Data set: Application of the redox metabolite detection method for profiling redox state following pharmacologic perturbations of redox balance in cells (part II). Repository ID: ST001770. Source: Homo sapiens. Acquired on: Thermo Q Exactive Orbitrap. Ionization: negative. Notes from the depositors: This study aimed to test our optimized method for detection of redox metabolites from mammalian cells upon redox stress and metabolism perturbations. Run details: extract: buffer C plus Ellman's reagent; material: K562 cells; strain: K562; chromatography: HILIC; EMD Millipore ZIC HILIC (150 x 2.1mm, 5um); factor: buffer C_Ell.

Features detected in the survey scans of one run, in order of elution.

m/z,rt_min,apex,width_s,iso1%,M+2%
115.021,5.72,1.7e5,13,-,-
522.912,5.72,1.5e5,6,-,-
235.171,5.72,1.4e5,6,-,-
428.933,5.72,1.3e5,13,-,-
188.940,5.72,1.1e5,17,-,-
253.145,5.72,8.2e4,11,-,-
297.883,5.72,7.7e4,23,-,-
490.939,5.72,6.8e4,4,-,-
274.980,5.72,6.2e4,9,-,-
130.082,5.75,3.9e5,11,-,-
247.063,5.75,2.3e5,13,-,-
131.084,5.75,1.8e5,17,-,-
606.959,5.75,1.3e5,6,-,-
223.028,5.75,1.3e5,6,-,-
337.013,5.75,1.1e5,6,-,-
123.015,5.75,9.4e4,13,-,-
245.112,5.75,8.6e4,6,-,-
379.016,5.75,7.6e4,11,-,-
395.995,5.75,7.5e4,19,-,-
381.206,5.75,6.4e4,9,-,-
277.944,5.75,6.1e4,9,-,-
378.971,5.75,6.0e4,6,-,-
395.177,5.75,6.0e4,11,-,-
146.046,5.79,3.6e5,28,-,-
456.940,5.79,3.0e5,23,24,-
171.103,5.79,2.5e5,50,-,-
427.941,5.79,1.5e5,18,-,-
168.013,5.79,1.5e5,19,-,-
250.145,5.79,1.2e5,15,-,-
295.885,5.79,1.1e5,16,-,-
153.992,5.79,1.1e5,15,-,-
294.180,5.79,1.0e5,15,-,-
229.959,5.79,7.9e4,16,-,-
371.066,5.79,7.6e4,6,-,-
424.579,5.79,6.7e4,9,-,-
242.176,5.79,6.1e4,20,-,-
137.105,5.82,1.1e6,17,-,-
237.125,5.82,7.6e5,63,14,-
100.986,5.82,3.4e5,82,-,-
116.929,5.82,2.4e5,39,-,-
628.038,5.82,1.1e5,13,-,-
205.160,5.82,1.0e5,32,-,-
246.067,5.82,1.0e5,6,-,-
480.072,5.82,1.0e5,9,-,-
459.328,5.82,9.7e4,28,-,-
426.968,5.82,8.9e4,13,-,-
232.974,5.82,8.6e4,6,-,-
261.062,5.82,8.1e4,13,-,-
382.965,5.82,7.0e4,6,-,-
236.125,5.82,6.9e4,9,-,-
534.026,5.82,6.6e4,6,-,-
379.098,5.82,6.5e4,6,-,-
294.994,5.84,1.5e5,15,-,-
99.009,5.86,2.3e5,24,-,-
178.072,5.86,2.3e5,13,-,-
263.095,5.86,1.6e5,11,-,-
130.093,5.86,1.5e5,9,-,-
105.046,5.86,9.7e4,32,-,-
206.047,5.86,9.4e4,11,-,-
174.077,5.86,9.0e4,19,-,-
154.015,5.86,8.5e4,32,-,-
154.088,5.86,8.5e4,17,-,-
238.109,5.86,7.9e4,10,-,-
365.091,5.86,7.2e4,11,-,-
378.971,5.86,6.8e4,6,-,-
89.028,5.89,9.5e5,28,-,-
89.029,5.89,6.9e5,9,-,-
165.077,5.89,5.0e5,13,-,-
116.072,5.89,3.9e5,13,-,-
199.171,5.89,3.0e5,195,-,-
78.986,5.89,2.9e5,37,-,-
115.040,5.89,1.8e5,156,-,-
89.031,5.89,1.6e5,9,-,-
96.970,5.89,1.1e5,17,-,-
102.056,5.89,8.8e4,32,-,-
269.249,5.89,8.5e4,28,-,-
118.041,5.89,8.5e4,28,-,-
309.102,5.89,7.5e4,11,-,-
223.028,5.89,7.4e4,5,-,-
88.004,5.89,7.0e4,28,-,-
185.082,5.89,6.4e4,28,-,-
213.982,5.93,1.4e5,43,-,-
239.140,5.93,1.4e5,50,-,-
144.111,5.93,9.8e4,32,-,-
218.104,5.93,9.6e4,13,-,-
229.083,5.93,7.0e4,5,-,-
235.134,5.93,6.3e4,13,-,-
265.057,5.95,6.6e4,14,-,-
89.047,5.97,1.2e5,13,-,-
228.994,5.97,1.1e5,19,-,-
235.040,6.00,9.8e4,15,-,-
115.004,6.00,7.7e4,24,-,-
821.579,6.00,7.3e4,9,-,-
222.982,6.00,7.2e4,18,-,-
130.051,6.00,6.0e4,28,-,-
415.009,6.02,9.2e4,20,-,-
85.030,6.04,4.5e5,26,-,-
287.008,6.04,9.4e4,17,-,-
628.943,6.04,7.6e4,30,-,-
643.021,6.04,6.6e4,13,51,-
112.052,6.04,6.4e4,9,-,-
340.071,6.06,1.1e5,13,-,-
608.976,6.06,8.1e4,17,-,-
347.026,6.07,3.7e5,13,12,-
135.971,6.07,3.5e5,145,-,-
226.997,6.07,3.2e5,23,10,-
112.988,6.07,3.2e5,13,-,-
225.065,6.07,2.8e5,18,12,-
429.153,6.07,1.5e5,14,17,-
355.053,6.07,9.8e4,23,-,-
424.580,6.07,9.4e4,14,31,-
194.991,6.07,7.1e4,15,-,-
169.087,6.07,6.1e4,9,-,-
214.120,6.11,4.9e5,17,-,-
154.058,6.11,3.5e5,20,-,-
354.108,6.11,1.8e5,15,28,-
83.014,6.11,1.3e5,28,-,-
221.105,6.11,8.2e4,14,-,-
100.040,6.11,7.5e4,20,-,-
234.034,6.11,6.7e4,10,-,-
248.973,6.11,6.0e4,8,-,-
145.014,6.15,2.0e5,26,-,-
102.020,6.15,1.4e5,24,-,-
268.044,6.15,8.6e4,24,-,-
107.036,6.15,6.7e4,15,-,-
324.034,6.17,1.2e5,17,-,-
256.020,6.18,1.5e5,13,-,-
567.973,6.18,1.4e5,23,-,-
190.010,6.18,1.3e5,26,-,-
177.041,6.18,1.2e5,30,-,-
237.008,6.18,8.2e4,20,-,-
116.051,6.18,8.0e4,20,-,-
290.945,6.18,6.4e4,13,-,-
280.044,6.20,1.0e5,14,-,-
233.030,6.22,6.3e5,32,-,-
270.102,6.22,1.5e5,30,15,-
183.987,6.22,8.8e4,13,-,-
158.127,6.22,7.4e4,30,-,-
171.067,6.22,6.1e4,28,-,-
685.205,6.24,5.4e5,17,35,11
342.097,6.24,4.7e5,13,49,-
146.966,6.26,3.5e5,11,-,-
253.032,6.26,1.6e5,16,-,-
411.128,6.26,1.0e5,10,-,-
525.119,6.26,9.0e4,13,23,-
131.037,6.26,8.5e4,37,-,-
272.026,6.26,7.7e4,15,-,-
501.925,6.26,7.7e4,13,-,-
213.997,6.26,6.1e4,9,-,-
247.994,6.26,5.9e4,11,-,-
333.092,6.28,4.3e5,13,17,5
213.013,6.29,7.1e5,22,-,-
301.042,6.29,1.4e5,12,-,-
234.995,6.29,9.3e4,8,-,-
116.035,6.29,8.4e4,24,-,-
396.087,6.29,6.5e4,8,-,-
273.076,6.29,5.9e4,10,-,-
430.085,6.33,4.4e5,6,18,-
364.038,6.33,1.9e5,8,-,-
409.110,6.33,1.2e5,6,-,-
581.110,6.33,1.0e5,3,-,-
471.951,6.33,1.0e5,4,-,-
449.969,6.33,9.4e4,3,-,-
352.214,6.33,8.1e4,32,-,-
576.986,6.33,6.8e4,14,-,-
287.125,6.33,6.5e4,5,-,-
368.108,6.33,6.5e4,4,-,-
342.045,6.33,6.4e4,6,-,-
673.074,6.33,6.3e4,8,-,-
241.083,6.33,6.0e4,4,-,-
537.997,6.35,1.9e5,9,-,-
555.004,6.36,8.7e5,6,13,-
128.027,6.36,8.6e5,9,-,-
227.961,6.36,8.5e5,6,-,-
365.011,6.36,8.2e5,8,8,-
128.044,6.36,7.8e5,9,-,-
99.009,6.36,7.2e5,43,-,-
421.227,6.36,6.6e5,8,21,-
128.043,6.36,6.2e5,11,-,-
442.969,6.36,5.8e5,6,-,-
319.079,6.36,5.3e5,7,8,-
127.996,6.36,5.2e5,9,-,-
557.020,6.36,3.5e5,8,-,-
365.022,6.36,3.3e5,9,-,-
424.069,6.36,3.2e5,5,-,-
181.072,6.36,2.5e5,11,-,-
584.978,6.36,2.2e5,10,14,-
295.025,6.36,2.1e5,5,-,-
326.188,6.36,1.9e5,5,-,-
201.114,6.36,1.8e5,11,-,-
170.997,6.36,1.8e5,13,-,-
379.016,6.36,1.6e5,6,-,-
381.031,6.36,1.6e5,11,-,-
265.148,6.36,1.5e5,6,-,-
539.002,6.36,1.5e5,5,-,-
465.918,6.36,1.3e5,6,-,-
312.173,6.36,1.3e5,5,-,-
408.090,6.36,1.2e5,6,-,-
365.071,6.36,1.2e5,6,-,-
309.101,6.36,1.1e5,10,-,-
259.119,6.36,1.1e5,6,-,-
406.994,6.36,7.9e4,4,-,-
378.989,6.38,3.6e5,6,-,-
595.976,6.38,3.2e5,9,53,-
408.106,6.38,2.8e5,10,-,-
342.984,6.38,2.5e5,8,-,-
325.041,6.38,1.9e5,8,-,-
368.982,6.38,1.6e5,9,-,-
295.034,6.38,1.5e5,9,-,-
417.008,6.38,1.4e5,6,-,-
117.019,6.40,9.7e5,13,-,-
143.108,6.40,7.4e5,37,-,-
452.096,6.40,6.9e5,8,19,4
774.958,6.40,5.4e5,9,-,-
782.950,6.40,4.9e5,11,42,29
181.992,6.40,4.9e5,11,-,-
187.072,6.40,4.6e5,9,-,-
253.050,6.40,4.0e5,5,-,-
760.969,6.40,3.8e5,9,-,-
291.008,6.40,3.5e5,4,-,-
101.061,6.40,3.2e5,165,-,-
176.057,6.40,3.1e5,11,-,-
91.249,6.40,2.8e5,9,-,-
122.007,6.40,2.7e5,9,-,-
790.943,6.40,2.7e5,9,-,-
576.080,6.40,2.4e5,6,-,-
339.124,6.40,2.3e5,11,-,-
183.993,6.40,2.2e5,9,-,-
391.034,6.40,2.1e5,12,-,-
323.062,6.40,1.8e5,8,-,-
248.021,6.40,1.5e5,7,-,-
322.115,6.40,1.4e5,9,-,-
345.022,6.40,1.3e5,5,-,-
531.980,6.40,1.3e5,8,-,-
294.994,6.40,1.3e5,6,-,-
796.940,6.40,1.2e5,11,-,-
328.049,6.40,1.2e5,5,-,-
279.233,6.40,1.1e5,20,-,-
566.008,6.40,1.1e5,6,-,-
351.960,6.40,1.1e5,6,-,-
503.195,6.40,8.1e4,6,-,-
521.008,6.42,4.6e5,6,24,-
292.011,6.42,2.8e5,9,-,-
239.060,6.44,7.3e5,10,-,-
121.051,6.44,5.9e5,17,-,-
389.012,6.44,5.7e5,6,16,6
276.056,6.44,5.2e5,6,21,-
229.987,6.44,3.2e5,18,-,-
123.015,6.44,2.9e5,11,-,-
364.961,6.44,2.6e5,3,-,-
347.038,6.44,2.4e5,11,-,-
240.013,6.44,2.4e5,6,-,-
464.917,6.44,2.2e5,11,-,-
283.069,6.44,1.4e5,7,-,-
565.005,6.44,1.4e5,10,-,-
586.993,6.44,1.4e5,6,-,-
273.985,6.44,1.3e5,6,-,-
250.145,6.44,1.2e5,12,-,-
579.001,6.44,1.1e5,14,-,-
364.807,6.44,1.0e5,5,-,-
323.038,6.44,1.0e5,6,-,-
291.036,6.44,9.4e4,6,-,-
298.156,6.44,9.1e4,9,-,-
365.182,6.44,8.8e4,5,-,-
425.004,6.44,8.5e4,6,-,-
364.038,6.44,8.0e4,4,-,-
247.046,6.44,7.8e4,3,-,-
263.041,6.44,7.5e4,5,-,-
260.981,6.44,6.9e4,6,-,-
625.952,6.44,6.4e4,5,-,-
244.007,6.44,6.3e4,6,-,-
553.118,6.44,6.3e4,6,-,-
301.042,6.44,6.0e4,4,-,-
449.970,6.45,2.4e5,5,-,-
144.030,6.47,5.9e5,11,-,-
126.020,6.47,2.6e5,9,-,-
136.040,6.47,2.4e5,9,-,-
336.058,6.47,2.4e5,8,15,-
471.951,6.47,2.2e5,7,-,-
273.077,6.47,1.6e5,9,-,-
173.057,6.47,1.2e5,11,-,-
394.993,6.47,9.2e4,22,-,-
556.930,6.47,8.4e4,4,-,-
146.966,6.51,7.0e5,9,-,-
74.025,6.51,4.3e5,13,-,-
203.020,6.51,2.5e5,11,-,-
253.032,6.51,1.6e5,9,-,-
104.035,6.51,1.6e5,13,-,-
256.237,6.51,1.4e5,64,-,-
202.120,6.51,8.0e4,9,-,-
131.091,6.51,7.5e4,26,-,-
335.063,6.51,7.2e4,14,-,-
70.030,6.51,7.0e4,9,-,-
229.008,6.51,6.7e4,7,-,-
213.997,6.51,6.4e4,9,-,-
231.024,6.53,3.4e5,7,-,-
168.028,6.54,2.6e5,9,-,-
297.071,6.54,2.5e5,11,11,-
98.025,6.54,2.0e5,15,-,-
176.002,6.54,1.7e5,11,-,-
315.082,6.54,1.2e5,6,-,-
164.072,6.54,9.6e4,57,-,-
183.987,6.54,8.7e4,9,-,-
84.045,6.54,7.6e4,9,-,-
319.053,6.54,7.4e4,9,-,-
368.030,6.54,7.0e4,11,-,-
234.995,6.54,6.4e4,9,-,-
338.074,6.58,9.9e5,9,11,3
203.068,6.58,9.4e5,13,8,-
119.035,6.58,4.7e5,15,-,-
137.036,6.58,2.9e5,13,-,-
171.103,6.58,2.3e5,113,-,-
226.084,6.58,2.3e5,11,13,-
129.092,6.58,2.0e5,119,-,-
253.218,6.58,9.7e4,36,-,-
351.012,6.58,9.7e4,32,21,-
273.025,6.58,8.0e4,11,-,-
256.094,6.58,7.4e4,10,-,-
94.993,6.58,7.0e4,111,-,-
360.056,6.58,6.0e4,8,-,-
213.186,6.58,5.9e4,83,-,-
342.045,6.60,8.7e4,21,-,-
172.025,6.62,2.0e5,11,-,-
190.010,6.62,1.8e5,22,-,-
359.002,6.62,1.4e5,10,3,-
301.042,6.62,7.5e4,14,-,-
317.019,6.64,6.8e4,11,-,-
101.024,6.65,4.5e5,22,-,-
146.082,6.65,3.0e5,15,-,-
137.941,6.65,1.4e5,67,-,-
185.022,6.65,8.3e4,11,-,-
144.111,6.65,6.8e4,100,-,-
387.822,6.67,2.6e5,11,3,63
316.740,6.67,1.7e5,8,-,-
318.933,6.69,6.9e5,9,8,-
155.046,6.69,1.8e5,15,-,-
189.088,6.69,1.4e5,13,-,-
205.160,6.69,1.2e5,113,-,-
215.838,6.69,1.2e5,15,-,-
319.079,6.69,1.2e5,22,24,-
153.031,6.69,8.6e4,15,-,-
300.922,6.69,7.6e4,9,-,-
280.044,6.69,7.2e4,23,-,-
265.044,6.69,6.7e4,12,-,-
80.965,6.73,2.3e5,119,-,-
324.034,6.73,1.0e5,21,-,-
268.044,6.73,8.9e4,21,-,-
255.982,6.73,7.8e4,12,-,-
293.115,6.73,7.2e4,15,9,-
155.108,6.73,6.4e4,104,-,-
170.028,6.73,6.0e4,100,-,-
394.088,6.73,5.9e4,12,-,-
121.030,6.76,7.7e5,76,-,-
85.030,6.76,5.9e5,9,-,-
100.986,6.76,3.1e5,113,-,-
81.046,6.76,3.1e5,106,-,-
259.130,6.76,3.1e5,13,12,-
149.046,6.76,1.1e5,13,-,-
172.992,6.76,9.8e4,11,-,-
227.104,6.76,9.1e4,16,-,-
178.992,6.76,9.1e4,61,-,-
250.033,6.76,6.5e4,16,-,-
821.579,6.76,6.0e4,28,-,-
593.960,6.80,1.9e5,17,24,-
169.098,6.80,1.6e5,106,-,-
334.990,6.80,1.2e5,17,17,-
296.476,6.80,1.0e5,7,-,-
533.984,6.80,6.6e4,15,-,-
217.108,6.80,6.5e4,17,-,-
161.009,6.84,9.5e5,15,7,-
99.009,6.84,7.5e5,24,-,-
180.034,6.84,5.0e5,13,-,-
112.988,6.84,3.8e5,24,-,-
353.037,6.84,2.3e5,12,14,-
349.053,6.84,2.3e5,11,9,-
113.036,6.84,1.4e5,13,-,-
372.061,6.84,1.1e5,12,-,-
105.046,6.84,7.9e4,87,-,-
88.988,6.84,7.0e4,102,-,-
294.180,6.84,6.2e4,101,-,-
354.051,6.85,8.7e4,10,-,-
157.026,6.87,3.5e5,11,-,-
192.034,6.87,1.8e5,24,-,-
233.078,6.87,1.3e5,12,-,-
820.576,6.87,1.2e5,61,-,-
171.067,6.87,1.0e5,37,-,-
116.067,6.87,8.8e4,9,-,-
152.035,6.87,7.1e4,76,-,-
366.051,6.87,6.8e4,12,-,-
116.960,6.87,6.4e4,46,-,-
158.046,6.87,6.4e4,17,-,-
122.086,6.91,6.0e5,13,-,-
73.030,6.91,3.8e5,44,-,-
159.066,6.91,2.0e5,15,-,-
170.997,6.91,1.7e5,17,-,-
116.929,6.91,1.6e5,96,-,-
384.062,6.91,1.6e5,15,26,-
188.940,6.91,1.1e5,37,-,-
280.069,6.91,1.0e5,11,-,-
177.092,6.91,9.8e4,117,-,-
